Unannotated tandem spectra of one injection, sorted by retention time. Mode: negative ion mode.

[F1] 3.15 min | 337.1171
59.0133[0.20],97.0374[0.20],118.0448[0.20],155.0612[0.40],162.0371[0.60],163.0295[0.40],181.0480[1.00],274.8870[0.20]

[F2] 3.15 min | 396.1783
155.0559[0.50],163.0313[0.50],171.1019[1.00],171.1147[1.00],181.0461[0.50],199.1315[0.50],224.0672[0.50]

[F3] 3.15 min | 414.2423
83.0543[0.50],134.0439[1.00],171.0982[1.00],223.9768[0.50],267.9953[0.50],268.9900[0.50],319.2357[1.00],336.2600[1.00],336.2704[0.50],368.2545[0.50],380.2308[0.50],380.2527[1.00]

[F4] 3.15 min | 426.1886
123.9455[0.33],125.0932[1.00],125.0995[0.67],143.0433[0.33],169.0732[0.33],201.1093[0.67],224.0651[0.67],250.9719[0.33],390.1502[0.67],408.0074[0.67]

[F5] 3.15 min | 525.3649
196.0384[0.09],214.0459[0.04],224.0651[0.11],230.1977[0.04],242.0703[0.04],253.2141[0.04],253.2319[0.04],255.2349[1.00],256.2371[0.07],281.2484[0.07],283.2526[0.09],283.2739[0.14],284.2467[0.11],285.2616[0.04],327.2285[0.07],328.2231[0.11],329.2524[0.09],480.3010[0.11],525.3658[0.11]

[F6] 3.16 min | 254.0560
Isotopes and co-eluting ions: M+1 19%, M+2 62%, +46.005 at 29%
79.9604[1.00],131.0608[1.00],199.9512[1.00]

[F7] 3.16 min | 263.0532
137.0655[0.33],144.8691[1.00],146.8648[0.67],147.0300[0.33],147.0709[0.33],148.0438[0.33]

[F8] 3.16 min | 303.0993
41.9985[0.50],42.9997[1.00],74.0177[1.00],74.0249[1.00],92.9240[0.50],97.0402[0.50],137.0819[1.00],175.0912[0.50],184.0533[0.50],193.0965[0.50],215.0730[1.00],235.0259[0.50],284.9128[0.50]

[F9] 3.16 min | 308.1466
132.0488[1.00],140.0409[1.00]

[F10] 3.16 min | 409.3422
70.9470[0.10],130.0878[0.10],140.9837[0.19],145.0924[0.10],193.9781[0.19],221.0967[0.10],241.0701[0.10],350.1495[0.10],374.2105[0.10],409.3424[1.00]

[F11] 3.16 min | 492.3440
78.9572[0.33],142.9777[0.33],159.9618[0.33],191.9326[0.33],197.9633[0.33],203.9488[0.33],224.0651[0.33],235.9229[0.33],250.9764[0.33],267.2299[0.67],283.2668[0.33],295.2558[1.00],303.9701[0.33],357.1094[0.33],403.2418[0.33],409.3538[0.67],418.1138[0.33],419.0999[0.33]

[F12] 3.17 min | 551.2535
87.9693[0.05],189.0740[0.05],224.0672[0.05],242.0812[0.09],253.2141[0.64],254.2212[0.05],255.2237[0.09],273.1635[0.05],301.9817[0.05],331.2646[0.09],331.2799[0.05],354.9804[0.05],356.9660[0.05],388.1960[0.05],476.2662[0.05],478.2891[1.00],478.3383[0.05],492.3329[0.05],492.3610[0.09],507.2158[0.18],508.2353[0.05],528.2781[0.05],528.3040[0.09],551.2492[0.14]

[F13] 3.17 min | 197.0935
116.0745[1.00],162.8412[0.50]

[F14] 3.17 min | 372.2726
74.0238[1.00],82.0407[0.33],128.0271[0.33],186.0067[0.33],224.0273[0.33],337.0026[0.33],354.0095[0.33],372.2697[0.67]

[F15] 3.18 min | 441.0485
43.0015[1.00],223.9874[1.00],224.9557[1.00],369.1989[1.00],369.2151[1.00],372.2697[1.00]

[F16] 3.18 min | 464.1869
123.9533[0.25],140.9737[0.50],142.9694[0.50],142.9794[0.25],144.9655[0.25],193.9801[0.50],195.9716[0.50],196.0365[0.25],197.9752[0.50],241.1246[0.25],248.9703[0.25],250.9809[1.00],267.2368[1.00],270.1389[0.25],301.9769[0.25],441.2381[0.25]

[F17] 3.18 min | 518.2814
142.9727[0.35],193.9762[0.18],195.9775[0.35],199.9691[0.18],241.2185[0.18],267.2437[0.18],268.8011[0.18],303.9824[0.18],305.9774[0.18],321.2776[0.35],464.3154[0.35],466.2946[0.53],466.3311[1.00],466.3493[0.71],467.3360[0.18],501.0229[0.18],501.0921[0.18]

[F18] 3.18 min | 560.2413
92.9294[0.33],196.0286[0.33],241.2163[0.33],287.9521[0.33],303.2210[0.67],305.2503[0.67],466.2582[0.33],466.3250[0.67],500.2809[1.00],502.2786[0.33]

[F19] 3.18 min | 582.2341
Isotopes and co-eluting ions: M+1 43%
196.0405[0.16],214.0439[0.05],253.9839[0.05],260.7803[0.05],279.9727[0.05],283.2361[0.22],327.2337[0.61],328.2308[0.05],385.1925[0.16],494.1586[0.05],500.2809[0.05],502.3132[0.05],521.1841[0.05],524.2811[1.00],525.2854[0.05],555.1392[0.05],560.2426[0.05]

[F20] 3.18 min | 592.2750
196.0405[0.40],264.7847[0.20],268.7965[0.20],270.8022[0.20],283.2432[0.40],327.2261[0.80],331.7686[0.20],524.2618[0.80],556.1957[0.20],562.2632[0.60],563.2766[0.40],564.0973[0.20],574.2377[0.40],574.2748[0.40],582.2286[0.80],592.2667[1.00]

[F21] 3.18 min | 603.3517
108.9012[0.50],113.0173[0.50],175.0225[0.50],427.2947[0.50],524.2554[0.50],524.3004[0.50],562.2766[1.00],567.2621[0.50],567.9986[0.50],582.2456[1.00],585.2297[0.50],592.2804[0.50],603.3428[0.50]

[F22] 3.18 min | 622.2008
255.9785[1.00],273.9792[1.00],355.9819[1.00],405.9835[1.00]

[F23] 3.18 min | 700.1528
92.9321[1.00],94.9258[1.00],146.8631[0.50],582.2185[0.50],603.2842[0.50],622.2857[0.50]

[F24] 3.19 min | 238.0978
79.9554[1.00]

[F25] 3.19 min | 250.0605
82.0432[1.00],103.0577[0.33],178.0487[0.33]

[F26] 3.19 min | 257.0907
125.0429[1.00],200.9498[1.00],250.1400[1.00]

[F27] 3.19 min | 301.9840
70.9458[1.00],87.9719[0.50],94.9216[0.50],123.9454[0.50],133.0112[0.50],150.0422[0.50],164.0591[1.00]

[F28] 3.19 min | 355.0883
43.0006[1.00],89.9639[0.50],106.9219[0.50],123.9454[1.00],138.9870[0.50],140.9719[0.50],142.9726[0.50],165.0252[0.50],187.0102[0.50],215.0379[0.50],283.1225[0.50],336.9998[0.50]

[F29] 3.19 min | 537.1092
78.9584[0.07],163.0366[0.07],196.0383[0.34],214.0417[0.14],229.1967[0.14],241.1834[0.07],249.1853[0.07],256.0728[0.14],282.2413[0.07],283.2454[0.88],327.2360[1.00],328.2357[0.14],369.0988[0.07],403.1174[0.07],419.1140[0.07],449.1090[0.07],479.2635[0.07],479.2881[0.07],501.1515[0.07],524.2486[0.14],524.2840[0.28]

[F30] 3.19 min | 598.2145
94.9216[0.50],196.0344[0.50],255.9739[0.50],273.9977[1.00],281.2483[1.00],283.2336[1.00],283.2430[0.50],327.2030[0.50],327.2335[0.50],330.7480[0.50],437.2593[0.50],479.2635[0.50],524.2518[0.50],524.2872[1.00],560.2123[0.50]

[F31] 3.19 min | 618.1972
94.9216[0.33],152.9964[0.33],197.9652[0.67],253.9613[0.33],253.9927[0.67],268.0688[0.33],271.9941[0.33],328.2204[0.33],497.1583[0.33],500.2680[0.33],524.2582[0.33],524.2808[0.33],558.2186[0.33],564.1670[0.33],582.1876[0.33],582.2147[1.00],582.2486[0.33],601.1321[0.33]

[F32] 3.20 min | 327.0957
59.0122[1.00]

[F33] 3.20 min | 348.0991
41.9994[0.50],132.0503[0.50],235.0711[0.50],236.0610[0.50],259.0811[0.50],263.0861[1.00],268.0941[0.50],277.0858[0.50]

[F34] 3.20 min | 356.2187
46.9961[0.50],70.9446[0.50],72.9445[0.50],87.9719[0.50],89.9679[0.50],125.9448[0.50],130.0894[1.00],140.9769[1.00],142.9743[0.50],148.0403[0.50],149.0456[0.50],164.0465[0.50],172.0386[0.50],187.0948[0.50],224.9514[0.50],229.0925[1.00],229.1074[0.50],235.0905[0.50],258.9183[0.50],263.0770[0.50],270.2057[0.50],279.0798[0.50],284.9151[0.50],296.0989[0.50],302.9248[1.00],321.0784[0.50]

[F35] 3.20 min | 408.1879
140.9652[1.00],164.0591[1.00],217.1385[1.00],278.0363[1.00],347.1610[1.00]

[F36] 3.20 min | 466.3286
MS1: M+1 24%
78.9546[0.33],140.0109[0.33],140.0774[0.33],142.9709[0.33],144.8707[0.33],168.0443[0.33],195.9675[0.33],197.9731[0.33],202.8325[0.33],241.2096[0.33],250.9718[0.33],269.2411[0.33],269.2503[0.67],269.2596[0.33],292.1229[0.33],310.1377[0.33],377.2254[0.33],377.2527[0.67],395.2512[0.33],404.1196[0.33],405.2729[0.33],410.3379[1.00],448.1388[0.33]

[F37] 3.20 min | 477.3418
140.0126[0.05],154.0619[0.08],196.0344[0.16],214.0541[0.05],253.2117[0.05],279.2348[0.05],280.2336[0.05],281.2483[1.00],410.3521[0.08],466.3307[0.13]

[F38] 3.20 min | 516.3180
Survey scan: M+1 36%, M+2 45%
140.0093[0.04],148.8672[0.04],193.9820[0.09],193.9898[0.04],195.9774[0.09],196.0344[0.13],197.9751[0.09],214.0500[0.04],223.9494[0.04],225.1748[0.04],241.2140[0.09],248.9813[0.04],259.2259[0.04],259.2395[0.09],264.7868[0.04],266.7958[0.04],281.2530[0.09],301.9840[0.04],303.2061[0.09],303.2355[1.00],303.2648[0.04],303.9724[0.04],304.2444[0.13],319.2682[0.09],466.3307[0.61],467.3205[0.09],500.2805[0.18],500.2931[0.09]

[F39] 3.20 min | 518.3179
108.9202[0.04],193.9722[0.04],195.9695[0.04],197.9672[0.04],241.2161[0.09],250.9674[0.04],266.8004[0.04],268.8032[0.04],270.7950[0.04],303.2281[0.13],303.9700[0.04],354.1151[0.04],354.9776[0.04],466.2792[0.04],466.3247[1.00],468.3325[0.09]

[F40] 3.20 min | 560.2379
92.9185[0.25],303.2281[0.75],466.3338[0.75],468.3356[0.50],500.2617[0.50],500.2837[1.00],500.2994[0.25],501.2742[0.25],502.2783[0.25],502.3034[0.25],519.3185[0.25],524.1714[0.25],524.2679[0.25],560.2422[0.50]

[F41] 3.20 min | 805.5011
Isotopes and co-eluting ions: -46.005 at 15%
283.2620[0.33],303.2379[0.67],419.2579[1.00],466.3247[0.33],500.2617[0.33],560.2456[0.33],732.1038[0.33],747.4750[0.33]

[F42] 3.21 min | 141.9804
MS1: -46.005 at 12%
42.0021[0.08],76.0197[0.08],95.9360[0.49],95.9443[0.08],97.9295[1.00]

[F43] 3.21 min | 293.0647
96.9572[0.20],125.0445[1.00],221.1511[0.60]

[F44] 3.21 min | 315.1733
74.0286[0.40],87.0020[0.20],116.9299[0.20],133.0210[0.20],149.0371[0.20],151.0440[0.20],164.0538[0.60],227.0724[1.00],232.1248[0.20],258.9253[0.20]

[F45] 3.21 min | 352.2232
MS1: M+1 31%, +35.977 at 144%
59.0090[1.00],255.2237[1.00],263.0589[1.00],291.1992[1.00]

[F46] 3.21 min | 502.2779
152.9930[0.07],196.0405[0.07],224.0673[0.14],227.1974[1.00],228.2088[0.07],291.2016[0.07],304.2422[0.14],305.2479[0.57],306.2405[0.07],414.1525[0.07],450.2535[0.07],452.2773[0.62],453.2730[0.07],484.9654[0.07]

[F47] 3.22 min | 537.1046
227.1974[0.50],256.0730[0.25],281.2438[0.75],282.2509[0.75],305.2282[0.25],305.2454[0.25],401.0918[0.25],421.1246[0.25],431.0994[0.50],449.1093[0.25],449.1362[0.25],452.2504[0.25],452.2863[0.75],463.3228[0.25],475.1048[0.25],479.2762[1.00],479.3100[0.75],479.3192[0.50],480.2980[0.25],493.0909[0.25],502.2880[0.50]

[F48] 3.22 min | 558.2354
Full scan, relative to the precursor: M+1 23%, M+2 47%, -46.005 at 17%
268.7988[0.33],282.2485[1.00],303.2283[0.67],479.2762[0.33],500.2746[1.00],501.2682[0.33],537.2360[0.33]

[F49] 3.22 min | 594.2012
92.9280[1.00],253.9816[0.33],268.7965[1.00],270.7952[0.67],282.2533[0.33],303.2137[0.33],375.1653[0.33],478.2585[0.33],478.3015[0.67],479.3192[0.33],500.2589[0.33],536.2366[0.33],537.2490[0.33],558.2191[0.67]

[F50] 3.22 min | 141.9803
95.9333[0.50],97.9309[1.00]

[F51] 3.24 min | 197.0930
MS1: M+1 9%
116.0746[1.00]

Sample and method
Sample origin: Homo sapiens
Acquired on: ABI Sciex 6600 TripleTOF
Study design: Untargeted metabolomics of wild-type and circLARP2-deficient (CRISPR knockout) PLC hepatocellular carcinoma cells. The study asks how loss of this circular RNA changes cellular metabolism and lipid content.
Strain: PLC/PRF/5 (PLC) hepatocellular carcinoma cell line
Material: Cultured cells
Genotype: wild type
Sample: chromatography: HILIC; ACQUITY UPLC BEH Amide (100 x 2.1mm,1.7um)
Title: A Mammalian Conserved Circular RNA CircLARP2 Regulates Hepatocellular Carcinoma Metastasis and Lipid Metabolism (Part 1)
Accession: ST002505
